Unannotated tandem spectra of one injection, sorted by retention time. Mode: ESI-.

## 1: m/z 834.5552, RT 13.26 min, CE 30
69.0732 999
281.2485 809
253.2171 659
267.1965 585
295.2279 227
69.0749 165
610.7662 118
804.3448 113
518.5310 104
537.4905 100
230.0317 100
332.2619 100
378.0237 98
233.8705 95
184.9357 92
242.8682 90
156.1905 84

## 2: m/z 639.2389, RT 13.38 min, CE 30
61.9883 999
343.4075 143
56.0629 135
347.9106 129
63.0777 123
102.1036 121
108.8533 118

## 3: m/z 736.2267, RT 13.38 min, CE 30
115.9218 999
61.9882 662
158.9762 278
112.9869 203
547.9828 186
227.8106 173
589.7834 171
642.5212 171
604.9544 170
83.9540 169
490.7403 169
526.4852 165
204.0357 163
149.0099 159
223.0871 156
89.0407 153

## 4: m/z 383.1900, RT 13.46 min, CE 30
116.9296 999
383.1901 966
99.9269 394
115.9217 278
83.0507 100
371.1902 92
61.9882 88
59.0137 36
87.0095 35
238.9940 35
353.1787 32
117.9378 26
131.9168 23
57.0344 21
178.9585 20
372.1937 20
99.0460 19
268.0278 18
259.0025 18
75.9907 17
67.0694 17
266.7890 17
107.0963 16
75.0981 16
321.2781 16

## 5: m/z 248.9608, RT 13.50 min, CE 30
112.9867 999
61.9883 23
99.9269 20
115.9217 15
158.9398 12
181.0489 12

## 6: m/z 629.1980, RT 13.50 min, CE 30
61.9883 999
625.6804 47
156.1664 43
136.8615 42
472.7986 40

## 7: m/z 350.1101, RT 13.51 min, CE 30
61.9883 999
283.2646 348
284.2679 69
129.9768 21
65.0015 14
87.0094 14
93.9179 13
247.0006 13
121.0910 11
88.1045 10
217.0114 10
293.0685 10

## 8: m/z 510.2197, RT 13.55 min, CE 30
61.9883 999
257.7108 55
321.9893 55
250.8059 55
249.7623 54
105.0961 51
312.0189 51
320.0634 50
115.8763 48
100.0501 47

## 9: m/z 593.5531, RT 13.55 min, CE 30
61.9883 999
309.2808 191
87.0093 148
90.8703 100
590.4832 98
268.9870 96
392.7995 91
259.3187 90
54.0401 89
312.3671 80

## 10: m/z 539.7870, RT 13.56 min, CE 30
61.9883 999
57.0343 145
65.9691 135
102.0213 127
519.5975 127
194.8877 120
295.9499 116

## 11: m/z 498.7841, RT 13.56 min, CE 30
61.9882 999
69.0808 221
69.0828 161
87.0095 54
352.2937 50
338.9213 47
63.9735 44
231.0412 43
311.0123 42
97.9389 42
222.8342 41
60.9126 38

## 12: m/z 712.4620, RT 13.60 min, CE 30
68.9951 999
68.9972 836
61.9883 575
205.0305 160
328.6686 159
150.9662 158
362.7156 155
574.7631 152
331.0842 151
387.0296 144
67.9066 143
527.8399 139
68.8939 138
71.0968 138
200.0883 127

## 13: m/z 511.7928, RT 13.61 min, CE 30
61.9883 999
150.1083 52
461.0708 46
214.0769 43
142.1587 43
118.0054 39

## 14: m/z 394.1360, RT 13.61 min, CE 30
61.9883 999
87.0095 36
342.2271 29
330.9796 27
217.8204 26
111.0182 23
376.7021 23
61.0415 22
59.0515 22

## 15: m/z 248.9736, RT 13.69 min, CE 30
248.9735 999
112.9867 273
154.9747 7

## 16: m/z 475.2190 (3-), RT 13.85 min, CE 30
112.9866 999
797.7021 287
168.1894 274
211.5237 268
481.2745 263
356.4684 262
301.6496 258
149.5555 249
203.9369 234
143.5149 233
231.2841 233
117.1954 232
176.8587 215

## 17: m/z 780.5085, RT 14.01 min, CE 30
83.0507 999
255.2333 525
257.1762 460
127.0411 95
145.0514 84
480.3095 63
224.0694 61
168.0442 26
81.0350 23
66.8903 17
127.1707 16
191.9332 15
142.1553 15
61.9882 14
273.0355 14
157.8031 14
291.7053 13
127.8252 13

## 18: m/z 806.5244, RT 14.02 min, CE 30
83.0508 999
281.2489 470
257.1762 374
145.0514 105
127.0411 75
681.3006 38
591.6300 37
627.6667 33
727.0618 33
277.0524 32
81.0350 32
289.0043 29
82.0825 26

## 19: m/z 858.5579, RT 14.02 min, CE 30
255.2334 999
273.2221 189
696.5080 183
754.3795 172
113.0982 155
227.7712 138
368.3640 136
341.1650 135
434.3921 132
529.0566 127

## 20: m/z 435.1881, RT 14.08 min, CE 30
61.9882 999
97.0670 324
395.1299 299
85.9424 282
402.9590 280
428.0237 270
264.1280 269
94.9958 267
143.0003 262
351.7621 246
125.9978 240
418.7097 240
81.0971 235

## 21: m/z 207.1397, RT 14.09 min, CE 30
207.1396 999
162.9839 433
118.9940 86
139.0022 49
163.0045 48
186.9998 42
166.9935 34
103.9213 34
61.9882 15
142.9937 12
146.9885 9
92.9966 9
87.9729 8
163.9872 8
79.9571 7
123.9468 7
68.9958 7
66.0637 7
135.8803 7

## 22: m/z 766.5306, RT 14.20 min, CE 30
255.2332 999
243.1963 345
227.2023 311
61.9880 73
527.9834 55
490.5147 51
492.3373 50
79.8769 49
227.7372 48
79.0874 45
77.8976 43

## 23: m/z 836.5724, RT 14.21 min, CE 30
255.2332 999
69.0350 362
69.0371 250
295.2284 201
61.9882 106
168.0445 66
309.3375 61
322.7875 61
175.8884 59
625.6730 57
827.9201 56
78.9595 56
361.8172 53
272.7472 52
146.8452 51
362.7887 50
61.0843 46
177.7828 46

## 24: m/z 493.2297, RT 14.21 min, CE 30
69.0323 999
61.9882 774
69.0343 331
87.0093 226
112.9867 183
283.2128 154
90.9928 145
387.9746 138
123.8632 137
119.8475 133
363.7943 132
245.0601 131
274.8591 129
138.9843 124
82.1036 119

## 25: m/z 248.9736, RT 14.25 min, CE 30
248.9735 999
112.9867 240
103.9214 10
154.9748 7

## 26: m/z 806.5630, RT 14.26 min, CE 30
281.2488 999
267.2333 436
257.2124 275
69.9825 89
271.2286 84
69.9842 73
299.2587 53
269.0655 48
724.0963 47
528.5297 46
400.3948 45
452.8152 44
120.9184 40
61.9882 39
84.8733 39

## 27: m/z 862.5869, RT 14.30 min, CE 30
281.2489 999
295.2284 422
784.5688 41
740.8161 41
168.0438 39
589.9113 39
171.1397 38
594.9692 38
741.1323 36
211.1341 35
492.3270 34
560.7075 34
234.2681 33
219.1741 32
516.6758 32
94.1150 32
186.2327 31
446.6712 31
264.1487 31
121.0036 30
367.1107 29

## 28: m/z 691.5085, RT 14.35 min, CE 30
631.4856 999
168.0440 975
78.9595 247
197.1947 68
124.8369 68
60.9781 59
56.9931 59
185.1950 57

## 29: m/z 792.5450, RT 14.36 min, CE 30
253.2175 999
271.2280 560
255.2331 497
281.2489 495
269.2119 325
243.1958 121
61.9882 98
227.8103 96
187.1935 96
621.6677 95
330.6934 91
73.0011 85
402.1230 84
243.2100 81
97.9399 75

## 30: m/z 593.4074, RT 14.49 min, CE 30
61.9882 999
112.9867 793
565.5665 756
87.0094 745
71.0141 738
473.8716 722
439.0185 701
390.7976 678
57.0343 677
466.2027 646
231.0211 634
396.3528 619
146.8833 611
227.9316 586
50.0437 579
225.9208 577

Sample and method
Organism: Homo sapiens
MS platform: Thermo Q Exactive Orbitrap
Strain: MiaPaCa-2
Material: pancreatic cancer cells
Extract: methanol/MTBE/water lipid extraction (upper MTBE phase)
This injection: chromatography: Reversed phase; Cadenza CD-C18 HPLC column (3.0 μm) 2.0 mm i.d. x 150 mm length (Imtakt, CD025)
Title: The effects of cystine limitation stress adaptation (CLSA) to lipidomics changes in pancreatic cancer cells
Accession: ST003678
